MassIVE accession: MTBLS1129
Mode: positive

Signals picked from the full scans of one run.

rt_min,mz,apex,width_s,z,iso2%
4.08,635.589,6.0e4,2,1,-
4.08,532.173,5.9e4,2,-,-
4.08,624.581,5.7e4,2,-,-
4.08,624.781,4.5e4,2,-,-
4.08,520.654,4.2e4,3,-,-
4.08,795.975,3.7e4,1,-,-
4.08,636.191,3.6e4,1,-,-
4.08,640.974,3.5e4,2,-,-
4.08,651.591,3.4e4,2,-,-
4.08,641.373,3.1e4,2,-,-
4.08,777.730,2.9e4,2,2,-
4.08,643.176,2.8e4,2,-,-
4.08,526.159,2.7e4,2,-,-
4.08,538.662,2.6e4,2,-,-
4.08,788.731,2.5e4,1,2,-
4.08,523.657,2.4e4,1,-,-
4.08,798.473,2.3e4,1,-,-
4.08,758.463,2.3e4,2,-,-
4.08,644.797,7.4e4,2,-,-
4.08,532.661,6.9e4,3,3,-
4.08,543.340,6.9e4,3,3,-
4.08,539.344,6.7e4,2,3,-
4.08,644.393,6.7e4,2,-,-
4.08,805.993,5.9e4,2,-,-
4.08,648.600,5.7e4,2,-,-
4.08,539.173,5.6e4,2,3,-
4.08,535.999,5.4e4,2,3,-
4.08,540.334,5.4e4,2,-,-
4.08,633.589,5.2e4,2,-,-
4.08,633.387,5.1e4,2,-,-
4.08,788.987,5.0e4,3,2,-
4.08,533.663,5.0e4,1,-,-
4.08,644.996,3.9e4,1,-,-
4.08,526.327,3.9e4,3,3,-
4.08,799.995,3.5e4,2,-,-
4.08,800.244,3.2e4,1,-,-
4.08,660.586,3.2e4,2,-,-
4.08,651.978,3.1e4,1,-,-
4.08,806.984,3.1e4,2,-,-
4.08,531.837,3.0e4,2,2,-
